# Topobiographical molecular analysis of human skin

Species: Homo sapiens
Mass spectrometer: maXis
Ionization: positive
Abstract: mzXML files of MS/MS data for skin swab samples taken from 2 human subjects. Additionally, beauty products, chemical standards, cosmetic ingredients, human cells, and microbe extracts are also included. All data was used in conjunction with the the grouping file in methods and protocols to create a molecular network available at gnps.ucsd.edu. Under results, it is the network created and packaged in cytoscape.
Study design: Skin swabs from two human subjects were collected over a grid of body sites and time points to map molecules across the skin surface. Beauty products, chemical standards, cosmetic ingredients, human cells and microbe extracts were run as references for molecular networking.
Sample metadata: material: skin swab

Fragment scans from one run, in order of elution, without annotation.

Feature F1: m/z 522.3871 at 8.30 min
115.111 25
173.154 29
214.154 12
233.173 9
241.199 9
243.172 15
251.189 10
269.720 20
272.197 22
289.240 16
291.210 8
298.741 18
301.216 15
510.891 60
511.396 33
511.898 12
513.367 57
513.870 28
519.404 39
519.907 57
520.406 29
522.385 100

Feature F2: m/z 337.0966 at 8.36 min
135.001 83
151.053 83
226.947 83
250.038 100

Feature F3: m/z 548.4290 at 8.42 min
115.113 18
117.093 12
173.153 13
178.150 11
204.141 11
231.194 26
233.177 12
269.715 15
272.703 19
301.218 17
337.106 12
357.301 14
426.233 11
537.023 11
539.910 100
540.412 57
540.506 20
540.912 50
541.411 14
542.389 31
542.890 16
548.428 99

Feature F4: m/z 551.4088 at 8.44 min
115.112 34
117.091 12
173.153 43
214.151 8
231.189 20
233.176 12
243.177 15
269.721 22
298.734 12
301.221 8
429.288 13
539.913 24
540.413 75
540.917 25
542.391 25
542.891 34
543.387 13
543.893 12
548.428 58
548.925 52
549.429 35
551.405 100

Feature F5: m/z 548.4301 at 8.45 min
115.112 18
117.090 10
173.154 30
214.154 9
231.195 14
233.175 9
243.176 10
269.719 17
272.194 8
272.695 6
291.216 4
298.744 6
299.244 5
327.760 6
347.277 4
539.912 87
540.417 68
540.915 23
541.421 7
542.393 24
542.888 16
548.425 100

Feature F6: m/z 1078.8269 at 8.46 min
115.112 7
117.091 6
118.093 4
126.053 4
173.154 8
231.192 3
232.194 5
309.223 4
347.923 5
553.373 5
660.767 4
773.565 4
913.165 4
962.978 4
1001.849 4
1051.567 4
1061.824 4
1078.821 100

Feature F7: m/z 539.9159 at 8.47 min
115.112 29
117.092 18
173.154 93
174.154 25
175.131 28
185.134 19
214.154 13
231.194 43
232.196 18
233.176 25
234.175 19
243.177 14
261.706 17
269.721 43
272.194 33
289.240 26
291.219 23
298.740 19
330.240 14
347.284 20
405.318 24
539.911 100

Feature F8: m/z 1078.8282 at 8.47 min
115.117 4
117.094 2
173.153 2
174.158 3
176.128 3
215.956 3
231.196 5
235.133 3
289.234 3
308.245 3
348.290 3
378.977 3
598.341 3
633.233 3
637.497 4
651.986 3
698.691 3
872.580 3
1061.792 2
1062.780 3
1078.818 100

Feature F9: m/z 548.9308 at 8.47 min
115.112 25
116.114 9
117.090 13
173.153 47
214.153 11
231.194 18
233.175 9
243.177 22
269.719 17
272.194 13
289.235 13
298.738 11
299.245 10
301.212 12
387.281 8
539.913 100
540.412 86
540.912 20
541.418 10
542.391 40
542.894 31
548.926 100

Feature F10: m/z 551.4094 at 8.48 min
115.111 12
116.113 7
117.092 15
173.154 37
214.155 24
231.195 16
234.178 7
243.176 15
269.722 11
272.195 11
298.739 9
539.913 48
540.414 56
540.918 21
541.421 8
542.391 40
542.894 32
543.389 12
548.426 51
548.929 80
549.430 37
551.406 100

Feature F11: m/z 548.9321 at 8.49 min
115.111 26
117.091 8
173.154 35
174.157 12
175.132 10
214.154 14
231.194 33
233.173 11
269.719 19
298.741 19
327.761 11
330.239 8
347.265 9
356.782 8
539.913 100
540.416 82
540.918 33
541.420 10
542.391 46
542.892 23
543.393 16
548.928 81

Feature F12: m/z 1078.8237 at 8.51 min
115.109 4
117.089 4
173.154 10
174.155 5
231.197 9
233.174 4
249.200 4
336.989 4
352.037 5
365.130 4
393.138 5
436.200 5
763.766 5
900.086 4
998.668 4
1078.815 100

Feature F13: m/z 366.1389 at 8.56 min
131.089 14
139.907 13
203.865 12
243.101 12
244.116 15
320.288 13
366.137 100

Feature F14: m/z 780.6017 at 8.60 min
115.109 15
117.093 24
118.097 14
127.088 13
173.150 28
175.133 15
189.106 16
231.202 10
233.176 23
273.173 16
337.083 14
349.051 14
429.286 12
488.320 13
776.573 14
778.567 15
780.595 100

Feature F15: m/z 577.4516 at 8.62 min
97.103 7
115.075 10
117.092 7
173.153 17
174.160 12
175.131 10
185.133 7
231.191 16
233.174 13
241.205 7
337.108 15
443.853 12
542.905 7
568.881 8
568.935 68
569.433 44
569.939 20
570.439 10
570.504 7
571.410 14
574.348 8
577.448 100

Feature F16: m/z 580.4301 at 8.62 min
115.113 24
173.155 32
174.935 13
175.133 19
231.188 12
244.207 12
269.720 30
298.740 17
301.215 13
327.757 14
328.262 13
420.278 12
568.937 45
569.433 57
569.937 29
571.412 24
572.409 14
572.908 24
577.445 69
577.521 13
577.947 100
578.445 48

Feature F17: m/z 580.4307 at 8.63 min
115.113 17
117.092 14
173.154 19
185.135 8
214.152 8
231.195 14
232.194 8
233.173 9
269.720 10
298.741 10
301.213 7
568.934 49
569.436 34
569.938 27
570.437 9
571.414 17
571.915 19
572.418 11
577.448 80
577.950 84
578.454 38
580.426 100

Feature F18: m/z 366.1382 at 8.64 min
151.098 17
194.952 14
243.100 26
282.906 15
298.862 13
366.142 100

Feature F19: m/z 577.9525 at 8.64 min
115.112 17
117.091 13
173.155 24
175.134 9
231.196 10
232.195 7
233.176 10
243.177 6
269.719 10
272.195 7
289.230 6
298.738 12
327.761 11
429.281 6
485.335 6
568.934 73
569.434 47
569.937 19
570.439 9
571.409 22
571.912 7
577.949 100

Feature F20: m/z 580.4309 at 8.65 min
115.112 18
117.090 6
173.153 39
214.155 7
231.194 9
233.174 6
243.176 8
269.718 8
272.199 7
298.737 7
301.217 7
568.936 33
569.438 36
569.936 18
570.434 7
571.411 18
571.910 14
572.419 9
577.448 62
577.949 80
578.449 31
580.426 100

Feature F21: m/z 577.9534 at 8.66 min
115.111 19
117.090 11
173.153 30
175.130 9
214.154 8
231.196 13
233.173 9
243.178 6
269.721 17
272.196 6
291.212 6
298.739 11
299.243 5
371.244 6
568.932 71
569.435 60
569.938 27
570.442 8
570.949 6
571.413 27
571.910 17
577.948 100

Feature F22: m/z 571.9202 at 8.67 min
115.111 45
117.091 20
173.153 100
174.160 24
175.133 32
231.193 53
233.173 29
243.175 23
272.199 30
272.699 29
291.217 19
298.741 21
299.246 16
301.211 18
328.281 13
330.240 17
347.277 14
405.323 19
568.930 27
569.441 50
569.937 41
571.913 40

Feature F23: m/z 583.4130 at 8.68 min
115.112 9
117.092 6
173.153 12
174.161 7
185.134 6
214.153 11
231.195 9
243.174 17
272.195 8
289.232 5
301.221 6
359.255 7
429.284 6
571.413 7
571.911 20
572.422 17
572.923 13
579.924 100
580.427 88
580.927 79
581.428 39
581.862 6

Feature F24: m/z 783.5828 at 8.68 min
115.113 21
117.092 12
173.154 18
175.131 8
212.178 9
226.953 7
231.194 13
278.243 7
328.765 7
345.908 7
366.151 7
508.327 7
617.961 7
743.765 8
771.846 7
772.609 7
780.592 57
781.099 100
781.415 9
781.594 35
781.788 7
783.577 66

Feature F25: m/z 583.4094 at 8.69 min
115.112 9
129.987 6
173.154 23
185.132 9
214.153 7
232.204 6
243.173 13
272.194 10
330.743 6
369.254 6
370.269 6
371.235 7
447.303 7
571.411 12
571.912 24
572.414 16
572.908 8
579.924 67
580.427 100
580.927 65
581.428 35
583.406 51

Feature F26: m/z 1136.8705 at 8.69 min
117.088 8
129.985 10
199.992 8
217.963 8
231.196 9
244.847 9
291.817 10
365.123 9
707.733 8
806.801 8
1040.386 8
1136.862 100

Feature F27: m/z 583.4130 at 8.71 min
115.112 13
141.119 5
173.153 8
185.130 6
214.154 8
231.193 8
243.172 5
244.167 7
301.216 11
321.257 5
359.265 8
365.133 5
371.243 7
571.410 17
571.913 13
572.414 19
572.921 9
579.924 64
580.428 100
580.927 73
581.428 39
583.408 67

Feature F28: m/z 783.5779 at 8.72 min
108.089 4
115.112 18
117.091 8
173.153 15
175.133 8
185.157 4
231.198 6
233.170 6
356.790 4
365.139 8
773.073 10
780.138 4
780.501 4
780.592 76
781.096 100
781.491 4
781.595 55
781.876 5
783.572 62

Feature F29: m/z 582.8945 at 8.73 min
117.088 10
173.152 10
175.139 6
185.132 9
193.141 6
214.155 9
243.177 9
255.157 8
301.220 14
359.253 6
369.252 7
429.290 6
562.356 7
571.410 18
571.912 19
572.427 10
572.917 6
579.928 100
580.151 7
580.426 98
580.928 46
581.099 8

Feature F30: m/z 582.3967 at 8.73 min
106.893 7
115.112 8
161.150 6
173.152 18
232.216 6
243.177 6
272.195 8
303.146 6
330.236 6
429.277 6
494.800 7
543.382 10
571.410 12
571.910 12
572.418 12
578.927 8
579.412 9
579.924 100
580.281 6
580.364 6
580.426 95
582.402 69

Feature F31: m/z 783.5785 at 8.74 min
115.111 9
116.116 4
117.092 8
173.153 11
175.134 4
231.192 11
272.700 4
285.252 4
301.214 4
389.235 4
408.296 4
429.347 4
661.473 4
675.517 5
762.223 4
772.065 4
773.050 10
780.595 87
780.712 6
781.094 100
781.600 69
783.571 55

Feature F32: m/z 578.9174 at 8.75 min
115.115 27
172.143 20
173.155 67
212.178 19
231.192 27
233.171 21
234.178 27
269.722 33
270.222 18
307.250 18
387.274 23
568.932 48
569.436 100
569.945 52
570.437 30
570.980 20
571.407 39
571.910 33
572.412 26
576.338 26
576.439 25
576.942 33

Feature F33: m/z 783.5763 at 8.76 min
115.113 11
116.115 5
117.091 11
157.131 6
173.153 16
175.134 6
269.714 6
290.239 5
337.100 8
347.271 5
371.240 4
603.410 5
677.487 7
773.075 6
777.542 4
779.593 5
780.594 68
781.094 100
781.463 4
781.595 53
783.575 76

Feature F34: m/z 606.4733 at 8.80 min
117.092 10
173.155 11
175.132 10
214.163 6
231.195 10
241.199 7
243.182 6
269.714 11
272.205 7
292.221 7
327.762 12
331.240 7
365.135 16
385.806 6
414.842 6
572.791 6
597.957 44
598.961 8
599.458 10
600.438 12
600.940 8
606.470 100

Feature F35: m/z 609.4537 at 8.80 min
115.111 12
150.975 8
231.195 13
232.198 8
233.178 10
269.720 9
270.220 9
272.192 17
290.237 8
429.275 11
529.404 8
593.715 9
597.949 33
598.461 11
598.953 12
600.427 12
600.912 8
602.433 8
606.465 77
606.968 100
607.475 18
609.447 65

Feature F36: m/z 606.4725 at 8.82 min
115.113 3
117.091 6
173.152 10
175.129 3
231.197 3
233.175 3
270.216 5
289.237 3
298.740 4
299.244 4
327.764 5
356.783 3
365.137 5
429.284 3
597.953 14
598.455 17
598.964 8
599.461 5
600.433 4
600.937 5
601.439 3
606.470 100

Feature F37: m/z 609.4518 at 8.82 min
115.114 9
116.118 5
117.091 12
173.153 23
231.192 17
264.182 9
269.871 6
270.217 5
298.736 7
357.293 7
423.366 7
597.959 31
598.455 19
598.947 8
599.454 7
600.442 14
600.937 12
601.433 6
606.469 82
606.972 71
607.467 32
609.448 100

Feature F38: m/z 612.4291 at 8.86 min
173.156 5
214.156 11
243.175 5
244.182 5
272.195 11
301.221 4
301.720 5
359.257 4
561.398 4
600.428 18
600.942 9
601.430 6
602.432 5
608.948 66
609.448 100
609.949 53
610.449 17
612.427 30

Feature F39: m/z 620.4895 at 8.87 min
115.114 7
154.057 7
173.148 17
234.171 8
247.048 7
251.187 8
272.191 8
280.184 9
314.917 9
349.861 7
365.132 10
397.291 7
401.981 7
530.716 7
608.932 7
611.978 16
612.474 7
616.933 26
617.437 21
618.454 8
618.929 9
620.484 100

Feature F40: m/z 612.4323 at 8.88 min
115.110 7
173.152 9
214.155 4
243.178 4
272.199 5
289.239 5
301.719 5
600.432 9
600.933 10
601.436 5
608.946 83
609.446 100
609.946 64
610.450 22
612.426 33

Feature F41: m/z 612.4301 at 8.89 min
115.113 5
173.154 7
214.157 4
231.194 6
243.175 7
301.215 5
600.435 7
600.936 8
601.436 8
608.945 100
609.448 95
609.950 89
610.448 22
612.425 38

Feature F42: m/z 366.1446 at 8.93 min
126.983 8
141.115 10
151.095 9
214.962 9
240.061 9
243.100 19
281.927 9
302.140 8
346.138 9
364.121 10
366.139 100

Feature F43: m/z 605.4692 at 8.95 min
117.093 25
173.153 25
207.023 14
231.126 15
231.197 26
233.171 32
272.720 18
301.211 14
330.236 14
337.097 22
356.786 24
365.132 17
405.321 17
472.879 24
473.351 14
597.953 87
598.459 100
598.955 23
600.427 37
600.922 32
601.448 19
605.463 35

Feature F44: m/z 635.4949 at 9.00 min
115.113 14
117.089 19
125.941 7
142.129 8
157.100 8
173.152 13
175.132 13
231.196 8
253.192 6
269.727 6
301.218 6
330.227 7
338.875 6
365.134 6
497.782 7
626.972 17
627.477 14
627.975 10
629.959 9
633.416 6
633.554 8
635.491 100

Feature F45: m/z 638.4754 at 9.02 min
115.112 13
173.153 28
175.133 10
231.192 7
233.174 8
243.177 8
269.723 10
270.222 10
272.198 8
298.743 8
301.220 17
371.247 7
626.972 22
627.472 18
627.978 17
628.480 13
629.955 20
630.458 8
635.492 100
635.991 90
636.491 65
638.469 90

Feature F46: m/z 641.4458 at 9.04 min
115.110 6
175.161 4
185.135 6
214.159 6
231.190 7
233.169 4
272.214 4
301.215 8
388.288 6
427.307 4
629.455 8
629.963 6
637.966 77
638.183 5
638.468 100
638.654 4
638.970 52
639.471 24
641.449 44

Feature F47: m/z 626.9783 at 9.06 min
115.110 43
117.091 29
173.153 41
175.130 21
231.195 19
233.175 10
269.718 23
270.217 11
272.201 13
282.946 8
289.228 10
291.223 13
298.738 17
299.238 9
299.733 11
301.213 8
315.184 9
327.760 18
328.752 12
330.242 15
625.135 17
626.976 100

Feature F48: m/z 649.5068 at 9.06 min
99.080 7
115.109 8
117.089 7
181.041 8
243.939 7
285.805 8
307.164 8
311.938 8
337.106 37
340.923 8
369.833 8
375.232 7
485.341 7
637.433 7
640.996 7
641.481 7
645.953 15
646.449 13
646.936 14
647.116 9
647.956 6
649.501 100

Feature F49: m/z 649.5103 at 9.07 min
115.073 22
115.109 37
155.107 21
160.144 27
175.132 25
179.144 21
231.196 21
232.215 23
309.094 22
312.747 25
337.105 100
339.097 22
365.149 37
448.918 25
479.847 23
613.812 25
641.476 28
645.959 72
646.450 78
646.949 53
647.453 42
647.957 25

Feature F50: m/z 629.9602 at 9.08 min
115.111 36
116.117 17
173.152 99
231.195 32
232.202 16
233.172 25
241.196 21
243.172 24
269.717 30
272.194 43
289.237 31
298.735 19
301.221 16
307.247 19
327.757 15
336.772 16
347.278 16
626.978 100
627.114 15
627.479 71
627.980 40
629.952 29

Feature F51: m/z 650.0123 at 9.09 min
97.066 11
115.109 21
116.114 10
231.189 10
252.165 10
291.868 12
337.107 50
338.104 10
344.730 11
359.246 14
420.294 12
478.559 14
628.419 12
640.991 18
641.494 16
646.961 18
647.467 21
647.909 12
647.961 17
648.431 35
648.510 11
650.007 100

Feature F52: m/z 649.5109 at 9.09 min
115.109 9
121.102 8
173.150 15
298.742 17
322.273 8
329.076 9
337.103 35
338.100 10
405.313 9
445.320 10
485.018 9
515.281 9
563.748 9
583.845 9
633.458 10
639.467 8
640.993 9
641.486 12
645.956 29
646.446 21
647.465 18
649.504 100

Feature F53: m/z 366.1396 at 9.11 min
129.989 7
133.102 6
203.179 8
243.097 11
319.286 7
366.137 100

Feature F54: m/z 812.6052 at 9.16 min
115.073 7
115.113 21
116.113 7
173.153 14
177.114 10
247.195 7
261.206 7
337.100 8
371.249 10
539.727 7
616.446 7
641.450 7
701.038 7
770.596 10
802.104 7
808.745 8
809.107 9
809.538 14
809.609 100
810.116 70
810.616 61
812.595 92

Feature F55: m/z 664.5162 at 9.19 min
115.076 8
115.111 21
117.116 8
118.093 10
173.158 16
195.155 10
200.856 10
231.190 10
270.207 10
289.237 9
327.764 10
349.259 12
365.135 21
384.919 10
414.839 10
425.313 9
647.486 9
656.000 22
656.491 11
656.823 10
656.988 9
664.509 100

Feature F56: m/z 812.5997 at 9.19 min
109.089 7
115.109 15
117.092 15
173.155 25
174.157 9
190.160 8
214.155 7
231.194 9
233.172 9
290.219 8
355.335 7
439.482 8
490.353 7
548.255 7
734.497 8
801.093 9
808.496 8
809.104 13
809.613 100
810.120 78
810.615 62
812.591 62

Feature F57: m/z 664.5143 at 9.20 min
115.111 11
117.086 13
173.153 18
175.131 7
226.962 5
233.179 15
252.892 6
255.974 5
298.737 9
318.004 5
329.195 5
355.271 6
430.303 5
601.399 5
655.997 11
656.489 7
656.524 15
657.500 8
660.454 6
661.439 9
662.506 5
664.511 100

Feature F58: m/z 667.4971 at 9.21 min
115.110 19
117.091 11
157.122 13
173.154 12
231.196 8
233.177 8
243.179 9
311.216 8
356.790 7
386.312 7
430.303 7
655.163 7
656.002 10
656.503 27
657.005 9
658.481 13
658.992 7
664.508 100
664.829 8
665.013 72
665.513 44
667.492 49

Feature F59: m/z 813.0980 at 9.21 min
101.091 5
115.077 7
115.112 17
117.090 16
161.150 5
173.154 19
174.160 8
231.195 8
272.697 7
285.813 5
289.240 9
544.402 5
602.438 6
801.097 6
809.482 8
809.614 67
809.944 6
810.118 100
810.461 6
810.615 74
811.120 22
813.101 44

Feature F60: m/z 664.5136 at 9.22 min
115.112 4
117.091 6
173.155 10
174.156 2
175.134 3
231.198 3
233.173 3
241.199 2
269.727 2
337.107 2
357.279 2
385.796 2
388.284 2
415.843 2
655.992 9
656.499 6
657.004 7
657.514 3
658.462 3
658.955 2
661.487 2
664.508 100

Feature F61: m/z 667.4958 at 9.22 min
115.112 8
117.089 11
173.153 13
231.196 6
233.172 8
269.715 6
289.244 5
327.768 6
385.796 7
655.991 15
656.496 14
656.995 20
657.488 8
664.511 100
665.009 84
665.514 37
667.487 90

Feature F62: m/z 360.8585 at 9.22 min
105.032 19
107.966 6
163.076 100
164.077 21
192.941 11
226.952 13
277.912 5
343.159 12
344.146 6

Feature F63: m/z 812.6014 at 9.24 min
115.112 11
117.088 7
173.152 24
185.138 4
231.193 7
233.174 9
270.230 5
309.273 7
365.133 5
387.274 4
443.895 4
445.232 4
507.454 5
598.473 4
669.490 4
801.107 5
801.607 8
809.615 56
810.116 100
810.618 57
812.595 81
